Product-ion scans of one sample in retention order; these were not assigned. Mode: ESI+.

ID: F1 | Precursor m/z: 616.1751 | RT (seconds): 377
86.0976;0.08
119.0871;0.07
126.9372;0.07
179.1079;0.08
202.2172;0.06
276.8909;0.05
311.1323;0.06
317.0580;0.05
327.1006;0.07
330.0948;0.05
337.2737;0.08
353.9917;0.06
390.8976;0.07
419.2351;0.06
428.9617;0.07
432.0634;0.05
437.1898;0.05
462.0909;0.08
475.2334;0.06
494.1960;0.06
498.1527;0.07
512.1655;0.05
529.1885;0.06
532.0092;0.07
543.1497;0.07
555.1429;0.05
556.1733;0.06
557.1655;0.39
558.1685;0.20
566.0304;0.05
568.8195;0.05
569.2842;0.07
597.1987;0.06
613.5047;0.07
614.1954;0.21
616.1752;1.00
END

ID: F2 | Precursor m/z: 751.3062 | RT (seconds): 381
142.9349;0.12
150.0538;0.10
155.1045;0.08
184.0716;0.08
201.9263;0.08
214.9631;0.11
229.1564;0.12
233.1306;0.08
234.9126;0.07
248.0806;0.08
254.0525;0.09
282.2990;0.08
303.1270;0.08
304.9085;0.08
316.8741;0.08
335.2229;0.12
337.1042;0.68
337.2738;0.08
338.1126;0.11
339.1075;0.11
339.3059;0.08
383.1663;0.08
417.2078;0.08
423.1678;0.08
425.1866;0.08
436.2512;0.09
437.1930;1.00
438.1964;0.37
439.2011;0.21
453.2499;0.10
465.0464;0.11
534.3505;0.09
572.4857;0.08
599.2541;0.10
611.2618;0.09
736.5616;0.08
END

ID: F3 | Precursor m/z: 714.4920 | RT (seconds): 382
107.0822;0.07
119.0828;0.06
123.1253;0.06
135.1142;0.06
157.1686;0.06
162.1392;0.06
184.0689;0.07
193.1981;0.06
233.0759;0.06
247.0515;0.07
253.2704;0.07
256.1320;0.07
282.2786;1.00
283.2828;0.38
284.2867;0.06
296.8846;0.07
300.1853;0.06
300.2129;0.06
300.2882;0.15
301.2943;0.05
302.2692;0.05
311.1241;0.15
316.3166;0.06
329.1407;0.05
369.0874;0.08
434.1651;0.08
437.1962;0.10
437.2277;0.06
439.1831;0.05
448.1982;0.06
477.8415;0.06
482.0964;0.06
565.3497;0.05
600.2584;0.07
617.1897;0.05
655.2104;0.06
END

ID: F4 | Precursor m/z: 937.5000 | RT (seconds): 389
129.0990;0.06
132.1042;0.05
219.1343;0.10
226.1181;0.05
235.1137;0.06
254.0365;0.04
258.1433;0.06
278.1129;0.06
340.7618;0.07
400.3593;0.05
434.2521;0.05
436.1693;0.05
437.1936;1.00
437.5183;0.08
438.1959;0.39
439.1989;0.06
441.2935;0.05
520.2728;0.11
522.1743;0.05
522.2509;0.06
524.2614;0.07
542.3295;0.10
545.2360;0.05
590.3206;0.06
624.9960;0.05
625.1700;0.06
659.2992;0.05
661.2744;0.05
675.3860;0.05
701.6215;0.05
739.2883;0.06
782.3507;0.06
819.4645;0.05
904.4011;0.05
905.4954;0.05
921.3320;0.05
END

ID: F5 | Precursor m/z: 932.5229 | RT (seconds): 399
146.9784;0.06
147.9887;0.09
173.0780;0.09
184.0757;0.06
226.0285;0.06
260.1499;0.08
268.1947;0.07
299.9959;0.07
310.0464;0.06
371.2215;0.06
415.2560;0.07
416.2572;0.07
428.1347;0.06
432.0471;0.07
437.1937;0.16
438.2048;0.08
446.2560;0.06
459.2471;0.34
476.2752;0.42
477.2754;0.16
484.2863;0.07
499.2694;0.06
518.3217;1.00
518.3738;0.11
519.3257;0.26
520.3269;0.10
543.2188;0.06
621.3588;0.06
628.1410;0.07
671.3832;0.07
677.1438;0.09
753.0536;0.06
789.8953;0.06
840.2862;0.06
869.6147;0.08
930.3204;0.06
END

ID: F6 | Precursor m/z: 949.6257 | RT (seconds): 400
104.1107;0.08
184.0726;0.48
187.1101;0.08
216.0575;0.07
218.9687;0.06
230.1174;0.06
233.1640;0.07
234.0178;0.07
237.1727;0.08
282.2891;0.08
313.2769;0.13
368.1601;0.07
376.2559;0.06
437.2045;0.06
454.2874;0.13
455.3066;0.07
460.2550;0.06
462.7538;0.09
476.2814;0.06
477.2781;0.08
493.2379;0.06
493.2732;0.06
496.2135;0.06
496.3376;1.00
497.3435;0.42
498.2537;0.22
498.3432;0.16
498.3888;0.07
499.2622;0.11
502.1071;0.06
518.3193;0.12
519.3254;0.08
534.2983;0.07
615.0818;0.06
655.3582;0.07
741.3819;0.10
END

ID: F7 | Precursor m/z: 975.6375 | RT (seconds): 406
104.1083;0.25
105.1104;0.05
106.1155;0.04
115.0715;0.04
184.0748;0.09
191.0215;0.04
231.1196;0.04
288.9408;0.04
305.8499;0.05
326.1664;0.04
340.2851;0.04
342.3417;0.04
371.4552;0.04
373.3925;0.05
401.2310;0.04
421.2321;0.04
446.7139;0.04
447.7186;0.04
454.2832;0.05
460.2485;0.05
468.5146;0.05
476.0617;0.06
478.3363;0.10
495.8637;0.04
496.2690;0.04
496.3376;1.00
496.4170;0.08
497.3417;0.21
518.3206;0.30
519.3209;0.09
520.3257;0.05
520.4094;0.04
522.3401;0.04
569.3267;0.05
910.4435;0.05
948.4339;0.05
END

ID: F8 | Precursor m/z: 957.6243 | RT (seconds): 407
86.0977;0.09
99.8625;0.05
104.1083;0.10
184.0790;0.09
216.0662;0.05
253.2673;0.04
319.1784;0.05
329.7808;0.04
340.2984;0.04
341.3089;0.05
346.1886;0.05
409.1216;0.04
440.3588;0.04
441.3188;0.04
459.2485;0.14
460.2555;0.05
463.2885;0.04
480.3062;0.12
480.3828;0.04
481.3010;0.07
496.3423;0.14
497.3336;0.06
502.3643;0.04
506.2894;0.04
517.1716;0.05
518.1577;0.04
518.3201;1.00
518.7778;0.06
519.3241;0.36
520.3309;0.07
522.3597;0.18
525.2726;0.05
544.3333;0.07
545.3336;0.05
718.2049;0.05
728.9313;0.04
END

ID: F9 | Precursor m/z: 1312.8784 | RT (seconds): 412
438.2981;1.00
439.3006;0.20
440.3043;0.09
875.5855;0.12
876.5911;0.09
877.5900;0.04
END

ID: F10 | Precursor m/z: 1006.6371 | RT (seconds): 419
104.1064;0.34
136.0702;0.11
184.0724;0.24
222.1185;0.09
284.1490;0.10
341.3037;0.09
361.1601;0.10
446.2769;0.09
448.2377;0.09
464.3052;0.12
473.2594;0.09
481.3448;0.21
482.3585;0.23
485.2625;0.09
486.3054;0.10
490.2929;0.10
502.3245;0.21
503.3236;0.10
504.3367;0.14
508.2724;0.09
510.3093;0.10
510.3511;0.10
520.8987;0.08
522.3539;1.00
523.3549;0.41
524.3561;0.11
528.2196;0.09
532.3415;0.14
544.3381;0.73
545.3445;0.20
546.3502;0.13
547.3294;0.12
572.3675;0.17
595.3495;0.13
685.3206;0.09
998.5314;0.09
END

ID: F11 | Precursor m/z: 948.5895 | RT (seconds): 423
52.0059;0.11
104.1090;0.28
124.0136;0.10
173.0204;0.12
184.0770;0.12
215.1555;0.12
310.3102;0.12
339.1491;0.12
340.1530;0.13
385.7113;0.11
459.3049;0.13
464.3111;1.00
465.3236;0.26
466.3162;0.12
473.2768;0.20
482.4098;0.17
483.3936;0.10
486.2944;0.41
487.2966;0.19
488.3118;0.19
508.3828;0.39
509.3174;0.13
510.3649;0.14
513.8316;0.13
518.2751;0.14
522.3489;0.11
530.3481;0.15
531.3697;0.11
532.3420;0.11
570.3520;0.12
622.2459;0.11
637.3013;0.11
655.3020;0.11
787.4053;0.11
882.4821;0.12
944.5196;0.11
END

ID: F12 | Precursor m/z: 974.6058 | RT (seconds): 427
104.1073;0.12
155.0080;0.08
198.0513;0.09
341.3055;0.11
342.3147;0.07
363.7791;0.07
381.3008;0.08
415.7139;0.10
423.2909;0.08
446.3047;0.23
448.2614;0.08
449.2552;0.08
452.3119;0.12
452.3954;0.07
453.3161;0.10
464.3134;1.00
464.3808;0.21
465.3206;0.47
466.3239;0.11
470.2631;0.07
486.3066;0.08
489.2416;0.08
490.3459;0.08
506.3602;0.07
508.2689;0.16
508.3752;0.29
509.2778;0.13
509.3747;0.10
510.3547;0.19
511.3513;0.08
511.4058;0.08
528.3352;0.12
548.3787;0.09
573.3231;0.09
666.4066;0.08
794.5729;0.07
END

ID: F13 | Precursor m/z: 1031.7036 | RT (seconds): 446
104.1075;0.18
129.0988;0.03
206.7970;0.03
292.7446;0.04
322.8255;0.04
339.0139;0.04
352.0200;0.04
436.9491;0.03
438.0635;0.04
447.2898;0.03
465.3146;0.03
473.9173;0.05
489.2770;0.03
489.3341;0.03
504.2877;0.03
506.3646;0.06
508.3438;0.06
511.3161;0.03
515.1846;0.03
523.2791;0.03
524.3685;1.00
525.3733;0.32
526.3740;0.09
527.3797;0.04
528.4028;0.03
539.0388;0.04
546.3516;0.39
546.4392;0.03
547.3501;0.15
548.3514;0.05
549.3011;0.03
550.4428;0.04
562.3008;0.03
756.1666;0.03
768.6096;0.03
834.5110;0.04
END

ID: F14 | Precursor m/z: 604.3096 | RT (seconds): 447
104.1060;0.41
105.1084;0.16
146.9823;0.27
155.0143;0.13
160.1181;0.14
168.9578;0.12
173.0336;0.15
185.0791;0.22
203.0097;0.16
216.9789;0.14
228.9820;0.12
237.9755;0.12
241.1106;0.15
265.0269;0.15
266.0959;0.13
337.1060;0.12
338.2201;0.16
340.2925;0.12
341.3053;0.36
342.3038;0.43
343.3109;0.16
362.2340;0.13
375.2503;0.12
381.2388;0.13
391.2399;0.18
422.2692;0.14
423.2910;0.15
458.8239;0.12
465.2220;0.13
474.2419;0.12
487.2765;1.00
488.2825;0.21
544.2666;0.12
546.3506;0.51
547.3495;0.22
548.3527;0.20
END

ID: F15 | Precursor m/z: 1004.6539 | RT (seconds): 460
104.1083;0.12
105.1064;0.04
287.7089;0.04
293.0168;0.05
320.3217;0.05
321.3458;0.04
341.3017;0.04
355.0812;0.04
358.7391;0.04
383.0264;0.04
397.9449;0.05
430.8210;0.04
471.2662;0.04
472.2916;0.06
474.3360;0.06
488.3093;0.04
492.2936;0.04
492.3451;1.00
493.3473;0.42
494.3535;0.11
508.3796;0.13
509.3784;0.11
510.2882;0.08
510.3875;0.63
510.4672;0.05
511.3953;0.15
512.3953;0.07
514.3283;0.30
515.3293;0.33
530.3549;0.05
532.3629;0.04
535.2984;0.12
536.3058;0.09
537.3068;0.07
539.3896;0.04
711.1902;0.04
END

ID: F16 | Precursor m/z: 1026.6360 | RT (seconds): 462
104.1021;0.10
173.0258;0.09
190.1160;0.08
211.1419;0.08
229.0392;0.08
245.0467;0.09
267.2679;0.08
340.1532;0.08
341.3025;1.00
342.3051;0.25
343.3179;0.08
392.9010;0.08
394.8381;0.08
477.2950;0.22
478.2947;0.11
495.3038;0.35
510.3904;0.27
511.3976;0.22
513.3139;0.10
514.3287;0.32
515.3282;0.20
530.3514;0.14
532.3730;0.14
533.3883;0.09
535.2947;0.72
535.5507;0.08
536.3024;0.28
536.4051;0.15
537.3062;0.20
537.4255;0.16
557.2853;0.18
559.3868;0.09
560.1487;0.08
669.3969;0.08
738.3541;0.10
777.5303;0.08
END

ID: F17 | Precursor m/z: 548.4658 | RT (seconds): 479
86.0995;0.17
90.9773;0.18
104.1061;0.11
112.1161;0.13
119.0915;0.13
134.0120;0.14
135.0034;0.11
161.9672;0.16
184.0636;0.11
184.9952;0.11
191.9871;0.12
192.0752;0.15
194.0224;0.16
196.0045;0.17
203.1031;0.12
217.0404;0.15
218.1517;0.12
219.1724;0.64
220.1783;0.17
259.1729;0.21
270.2800;1.00
271.2885;0.17
280.1223;0.12
289.3025;0.12
368.2669;0.18
377.2707;0.11
381.3008;0.12
405.1987;0.12
453.2711;0.14
459.8250;0.13
461.2603;0.25
487.2826;0.20
521.2211;0.13
545.3662;0.17
545.4451;0.12
548.4667;0.81
END

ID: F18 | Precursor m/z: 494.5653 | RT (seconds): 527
121.0345;0.08
123.0416;0.12
142.8448;0.10
155.0081;0.08
164.2013;0.10
165.0920;0.12
168.0161;0.10
175.1425;0.07
184.0736;0.19
184.8926;0.11
190.0119;0.08
190.1243;0.10
194.9984;0.10
195.1734;0.11
197.8150;0.14
202.1638;0.13
204.0648;0.12
236.1270;0.08
239.0840;0.09
242.2758;0.08
246.1496;0.12
248.7576;0.09
253.0240;0.08
254.2872;0.10
263.1727;0.08
271.3195;0.09
287.1664;0.11
307.1103;0.08
363.1737;0.08
365.1609;0.08
405.9597;0.08
410.6916;0.08
465.2191;0.08
487.3971;0.09
492.9469;0.08
494.5672;1.00
END

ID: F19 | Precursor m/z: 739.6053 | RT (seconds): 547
184.0727;0.33
185.0771;0.04
199.1677;0.03
381.2982;1.00
382.3001;0.25
383.3011;0.04
385.2398;0.03
535.5109;0.05
683.4879;0.05
END

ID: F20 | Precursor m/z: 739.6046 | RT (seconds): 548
184.0740;0.35
185.0779;0.05
381.2971;1.00
382.3007;0.25
385.2445;0.04
681.4873;0.04
END

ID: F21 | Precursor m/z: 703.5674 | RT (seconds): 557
78.1063;0.05
87.1003;0.04
108.0781;0.05
110.1045;0.05
111.1164;0.04
124.9985;0.04
133.0977;0.05
140.0690;0.06
167.9722;0.05
177.1210;0.04
184.0447;0.04
184.0735;1.00
185.0747;0.12
186.0833;0.05
265.2599;0.05
279.3178;0.05
309.2840;0.05
323.1149;0.06
337.0989;0.05
337.1681;0.05
337.2763;0.10
338.2786;0.04
339.2152;0.04
339.2895;0.12
340.2881;0.11
364.2534;0.08
364.2960;0.04
410.9895;0.04
446.2898;0.04
465.2399;0.04
467.2377;0.05
561.5223;0.08
624.2661;0.06
643.3026;0.04
654.6410;0.06
701.4430;0.04
END

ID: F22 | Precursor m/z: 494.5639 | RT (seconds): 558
98.1043;0.07
99.0754;0.06
113.0019;0.08
124.1244;0.04
125.0275;0.06
156.0890;0.08
184.0771;0.05
184.8925;0.06
185.0791;0.05
242.2767;0.08
255.2231;0.05
259.2434;0.07
264.1151;0.05
270.3168;0.12
272.1550;0.05
275.8040;0.06
280.2688;0.07
282.2257;0.07
290.1112;0.06
309.1092;0.07
315.0334;0.05
322.3436;0.05
338.3335;0.05
352.4005;0.05
364.1586;0.05
376.1982;0.06
387.3335;0.06
390.7801;0.06
423.3852;0.07
435.2306;0.07
436.2223;0.04
480.9321;0.06
487.0020;0.05
491.1035;0.05
492.3289;0.06
494.5653;1.00
END

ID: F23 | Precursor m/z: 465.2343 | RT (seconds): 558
95.0854;0.12
98.9864;0.13
99.0853;0.11
121.1001;0.08
123.1100;0.13
124.9363;0.08
134.0213;0.09
135.0034;0.14
154.0567;0.14
155.0105;0.14
174.1258;0.11
177.0893;0.13
180.9565;0.07
197.2310;0.09
210.1523;0.12
225.0703;0.11
228.2306;0.11
249.7492;0.07
258.9107;0.08
282.2324;0.08
284.2933;0.09
289.1538;0.13
304.0935;0.11
310.3092;0.09
335.2618;0.07
336.9856;0.09
359.1270;0.10
363.2373;0.10
365.3507;0.09
383.9763;0.07
407.2703;0.09
450.4528;0.09
456.8673;0.06
465.2321;1.00
END

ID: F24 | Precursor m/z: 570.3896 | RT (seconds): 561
119.0937;0.13
120.9689;0.15
145.9932;0.14
171.0676;0.14
176.9890;0.12
183.1263;0.13
189.1606;0.14
195.0041;0.19
207.1174;0.13
216.1335;0.12
216.1862;0.13
249.2248;0.14
251.0934;0.11
269.1039;0.11
270.1125;0.15
271.1066;0.13
280.1490;0.15
287.1461;0.13
291.8984;0.11
300.3130;0.15
351.1926;0.13
402.9931;0.13
435.2400;0.12
439.3251;0.14
448.9732;0.11
467.0401;0.17
489.7213;0.15
511.4106;0.16
512.3506;0.11
527.3472;1.00
527.4014;0.15
527.4346;0.17
528.3495;0.26
529.3557;0.18
530.6077;0.16
570.3854;0.16
END

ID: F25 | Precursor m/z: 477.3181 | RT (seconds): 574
95.0897;0.06
113.9801;0.06
115.8768;0.05
121.0650;0.05
123.0415;0.04
139.8220;0.05
153.0542;0.27
153.0908;0.07
154.0614;0.06
154.8026;0.08
155.0549;0.08
156.0715;0.06
172.0725;0.09
197.1582;0.05
211.1215;0.05
233.1487;0.10
239.1451;0.05
253.0700;0.10
265.8364;0.05
271.0671;0.06
307.1305;0.07
311.3042;0.07
330.2465;0.07
341.7092;0.05
356.2506;0.06
363.3355;0.06
364.1734;0.05
365.1918;0.42
366.1916;0.08
366.8604;0.04
378.2055;0.05
416.2408;0.06
421.2075;0.05
475.2551;0.04
475.2941;0.05
477.3182;1.00
END

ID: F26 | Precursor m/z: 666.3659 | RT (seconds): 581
133.8509;0.09
142.0806;0.08
192.1137;0.09
201.0402;0.08
205.0398;0.10
220.9764;0.09
223.0492;0.15
237.0992;0.08
249.1054;0.10
255.2452;0.09
257.2499;0.09
263.0499;0.08
271.2097;0.17
279.1146;0.11
280.1122;0.09
288.3193;0.08
297.1313;0.14
335.1783;0.21
405.2706;0.09
434.1486;0.09
435.1640;0.08
439.3332;0.08
453.1181;0.20
465.2318;0.09
495.2662;0.09
497.4939;0.08
500.1311;0.08
509.1827;0.47
510.1856;0.14
512.1927;0.08
565.2456;0.09
566.2472;0.27
621.3098;1.00
622.3143;0.30
623.3080;0.12
645.3032;0.11
END

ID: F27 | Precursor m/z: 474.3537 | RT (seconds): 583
44.9637;0.08
62.0368;0.11
125.0580;0.18
126.0675;0.10
134.9824;0.12
135.0438;0.18
138.8739;0.10
150.0196;0.08
152.0840;0.09
153.0522;0.19
171.0677;0.40
178.0957;0.08
184.8876;0.09
189.0838;0.11
248.7509;0.08
249.0671;0.87
249.1084;0.20
250.0709;0.13
251.0480;0.09
253.0678;0.09
281.2844;0.10
282.2855;0.10
305.1274;0.77
306.1293;0.31
306.1905;0.10
360.2123;0.08
361.1918;1.00
362.1947;0.39
362.2295;0.07
363.1987;0.08
363.2331;0.12
417.2481;0.16
418.2505;0.08
472.3299;0.11
472.3860;0.09
474.3545;0.41
END

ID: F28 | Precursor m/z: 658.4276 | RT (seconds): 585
82.9490;0.13
137.0623;0.11
178.1120;0.12
184.0707;0.22
192.0506;0.17
201.1505;0.11
224.1261;0.12
228.1358;0.13
239.1671;0.14
241.1571;0.14
246.1478;0.22
247.1439;0.21
257.1261;0.11
265.1534;0.11
266.1383;0.13
275.1444;0.11
292.0820;0.13
292.1568;0.36
293.1545;0.14
312.1734;0.11
337.2122;0.13
404.2155;0.12
459.2545;0.11
463.2976;0.12
471.2946;0.12
486.2777;0.21
487.3051;0.11
492.2897;0.12
493.2429;0.11
528.0698;0.15
546.3135;0.15
577.4677;0.12
596.3743;0.13
598.4063;0.19
643.2956;0.26
658.4259;1.00
END

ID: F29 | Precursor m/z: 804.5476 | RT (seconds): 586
45.9085;0.09
146.9831;0.63
149.1665;0.11
183.1130;0.10
184.0733;0.60
185.0786;0.14
188.1260;0.09
265.0919;0.10
265.2496;0.09
284.0054;0.10
311.2837;0.13
347.2144;0.10
385.2718;0.09
413.2654;1.00
414.2682;0.42
415.2835;0.14
431.2655;0.10
443.2592;0.09
443.2885;0.10
463.2995;0.14
529.1210;0.09
600.4932;0.13
601.5007;0.11
621.4893;0.22
622.4936;0.10
623.4971;0.09
623.5562;0.09
745.4731;0.27
747.4850;0.14
748.4807;0.12
749.5022;0.16
751.5335;0.09
781.5515;0.09
794.6412;0.09
802.6035;0.10
804.5516;0.34
END

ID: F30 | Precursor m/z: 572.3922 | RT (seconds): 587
95.0085;0.11
105.0719;0.12
121.1068;0.10
122.1042;0.12
124.1113;0.10
146.0943;0.10
149.1349;0.09
176.9916;0.09
184.8900;0.09
202.1231;0.20
204.0732;0.09
223.1214;0.09
230.1193;0.14
248.1274;0.24
253.8437;0.10
266.1394;0.51
267.1416;0.11
270.9007;0.09
283.1752;0.10
296.1046;0.10
316.3617;0.11
345.1727;0.12
361.1947;0.10
395.0755;0.09
400.2469;0.20
400.3162;0.10
401.2463;0.18
421.3062;0.10
460.2641;0.21
461.2647;0.22
509.1568;0.09
512.3638;0.26
513.3804;0.11
550.2382;0.09
554.4148;0.11
572.3929;1.00
END

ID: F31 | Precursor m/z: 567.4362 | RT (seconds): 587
113.9634;0.06
119.0504;0.06
121.0664;0.06
125.0609;0.06
132.9901;0.07
135.0033;0.06
138.0018;0.06
142.1187;0.06
144.0949;0.07
159.1137;0.06
175.1156;0.17
176.1138;0.07
187.0939;0.06
193.1203;0.15
194.8487;0.06
202.1248;0.29
203.1077;0.13
203.1261;0.18
220.1320;0.41
221.1098;0.08
221.1357;0.13
230.1194;0.16
248.1287;0.60
249.1310;0.13
266.1386;1.00
267.1489;0.06
282.2804;0.08
283.2823;0.06
284.3070;0.06
299.3074;0.06
309.3228;0.06
310.3114;0.08
311.3559;0.06
337.1027;0.06
355.0591;0.06
484.2339;0.06
END

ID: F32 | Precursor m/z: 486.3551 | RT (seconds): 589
107.0885;0.10
109.0995;0.08
147.0159;0.09
167.0744;0.09
171.1016;0.12
177.1609;0.07
180.0753;0.09
184.8906;0.07
186.9037;0.07
204.9860;0.06
209.0876;0.14
223.1154;0.07
224.1142;0.07
225.2734;0.10
238.1168;0.07
240.1210;0.08
245.9564;0.08
254.0560;0.15
255.0614;0.09
262.1038;0.28
265.0563;0.10
296.1046;0.08
302.1383;0.12
322.9152;0.10
344.0324;0.10
361.1833;0.08
373.9271;0.07
374.2287;0.46
375.2331;0.08
376.2392;0.09
405.3833;0.10
444.3773;0.09
473.3251;0.09
483.5490;0.12
484.4307;0.10
486.3548;1.00
END

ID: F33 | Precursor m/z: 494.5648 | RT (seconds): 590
85.0991;0.06
124.0869;0.06
135.0104;0.03
139.0383;0.06
176.0703;0.05
184.0707;0.05
185.8860;0.07
193.1182;0.06
200.8658;0.05
233.0277;0.04
235.1019;0.03
238.1229;0.04
242.2879;0.06
252.8692;0.03
270.3218;0.03
270.8549;0.05
283.3257;0.05
307.1066;0.05
360.1414;0.03
364.1665;0.03
375.2083;0.05
379.2081;0.03
381.3285;0.06
437.2292;0.04
478.5247;0.05
494.5633;1.00
END

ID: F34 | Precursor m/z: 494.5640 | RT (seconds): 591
100.1109;0.05
127.1412;0.06
131.0894;0.04
162.9934;0.04
167.0408;0.04
173.0833;0.04
184.0744;0.04
184.8925;0.05
211.0436;0.06
228.2546;0.03
238.0184;0.05
242.2880;0.10
242.8453;0.03
253.0396;0.03
261.3055;0.05
270.3147;0.04
283.1782;0.04
321.9115;0.06
323.3436;0.04
341.2796;0.03
341.9630;0.05
349.1502;0.04
364.1850;0.04
366.1299;0.06
391.2516;0.04
429.3326;0.03
438.7376;0.04
439.2499;0.05
447.4789;0.03
483.1141;0.04
491.4073;0.04
492.2053;0.05
492.2670;0.03
492.3508;0.05
492.3905;0.03
494.5649;1.00
END

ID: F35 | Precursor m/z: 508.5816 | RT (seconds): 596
93.0827;0.10
100.1092;0.08
109.0996;0.09
110.1068;0.12
118.9682;0.09
124.0870;0.11
134.0215;0.10
134.9182;0.09
167.9802;0.08
168.0472;0.10
206.8918;0.08
239.1458;0.12
244.9320;0.09
254.2491;0.08
254.2802;0.22
256.2981;0.08
258.2814;0.17
271.3232;0.10
274.0214;0.10
278.1335;0.11
282.2797;0.09
282.3171;0.13
286.3073;0.12
298.3120;0.09
312.9592;0.09
313.2758;0.09
317.2855;0.09
328.8761;0.10
342.1806;0.10
346.1561;0.08
446.3411;0.10
490.4967;0.10
492.5386;0.08
492.5769;0.08
506.4218;0.08
508.5810;1.00
END

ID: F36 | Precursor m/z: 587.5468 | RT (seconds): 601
102.9835;0.12
104.1082;0.12
113.1330;0.13
123.0792;0.12
125.0009;0.13
135.0774;0.13
139.0757;0.14
150.9783;0.14
153.0566;0.13
164.0943;0.14
167.0641;0.13
181.0471;0.30
182.0543;0.16
207.0660;0.14
211.0612;0.18
213.0751;0.75
223.1213;0.14
225.0824;0.13
235.0622;0.14
236.0690;0.26
240.1013;0.29
253.0759;0.28
254.0654;0.20
275.1608;0.15
277.1826;0.13
285.1304;0.13
309.1320;0.13
310.1351;0.12
378.3104;0.14
384.9081;0.12
479.2579;0.21
527.3298;0.11
528.4214;0.12
584.3188;0.11
585.4037;0.14
587.5477;1.00
END

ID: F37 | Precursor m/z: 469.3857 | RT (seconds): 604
90.9736;0.05
113.1289;0.06
124.9410;0.06
137.0601;0.06
162.0535;0.08
162.1345;0.07
176.0752;0.08
176.0937;0.06
181.0771;0.07
184.8847;0.07
185.8862;0.05
202.1556;0.06
210.1498;0.05
233.0461;0.07
236.2434;0.07
257.3015;0.05
258.1472;0.04
262.0709;0.05
270.2861;0.04
284.8219;0.07
303.7717;0.05
334.1822;0.05
334.3494;0.03
340.8287;0.05
341.1517;0.04
346.1931;0.05
355.3141;0.03
407.2268;0.04
410.3618;0.04
422.8339;0.06
462.9900;0.07
464.5139;0.05
466.5016;0.11
467.4963;0.05
469.3890;1.00
END

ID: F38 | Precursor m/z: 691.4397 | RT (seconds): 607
80.9497;0.18
105.9171;0.12
162.9047;0.16
164.1605;0.12
205.0895;0.14
216.9146;0.12
218.9188;0.11
226.9571;0.11
227.1299;0.12
233.0811;0.17
234.0844;0.14
235.0926;0.11
250.3025;0.15
251.0921;0.74
252.0942;0.27
254.0938;0.14
269.0994;0.24
269.1399;0.12
270.1035;0.20
308.1699;0.12
325.1639;0.12
326.1702;0.13
351.9865;0.12
369.2291;0.13
403.1768;0.14
412.3328;0.12
414.2847;0.12
519.2897;0.29
519.3804;0.14
571.3880;0.17
631.4095;0.39
632.4584;0.20
688.4834;0.17
689.4766;0.24
689.5139;0.16
691.4354;1.00
END

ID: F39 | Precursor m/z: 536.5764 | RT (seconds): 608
50.0732;0.04
90.9779;0.05
98.0296;0.03
102.0919;0.03
104.0170;0.04
116.1083;0.03
121.1002;0.03
125.0632;0.03
125.1032;0.03
134.0168;0.03
158.9759;0.03
172.1720;0.04
176.0607;0.03
177.1161;0.03
226.9474;0.03
234.1398;0.03
254.7314;0.03
264.2612;0.03
282.2495;0.03
282.2780;0.13
284.2973;0.12
284.8134;0.03
285.2934;0.03
299.3083;0.03
309.1376;0.03
320.8289;0.03
325.3171;0.04
326.2065;0.04
340.3737;0.03
460.3587;0.04
477.2690;0.03
483.5257;0.03
488.8293;0.03
533.3278;0.04
535.0363;0.03
536.5753;1.00
END

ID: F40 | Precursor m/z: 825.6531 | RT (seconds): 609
86.0963;0.11
124.9988;0.10
146.9773;0.08
162.9504;0.11
171.8382;0.10
184.0729;1.00
185.0737;0.09
206.0517;0.08
226.9532;0.16
258.0128;0.13
279.0058;0.10
306.0032;0.09
382.0663;0.09
397.1920;0.08
400.8213;0.11
459.2202;0.11
463.8967;0.08
529.0933;0.08
535.3578;0.12
617.7770;0.09
625.7475;0.08
639.5322;0.08
645.4830;0.13
648.0461;0.09
658.8034;0.08
696.4507;0.08
757.5526;0.09
765.5269;0.08
766.5772;0.09
768.4932;0.09
770.4987;0.09
806.5595;0.08
810.7200;0.11
822.5507;0.10
823.6445;0.09
825.6505;0.11
END

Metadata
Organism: Homo sapiens
Acquired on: maXis
Method: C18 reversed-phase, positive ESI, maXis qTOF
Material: sputum
Dataset: Cross Sectional CF Sputum Samples
Repository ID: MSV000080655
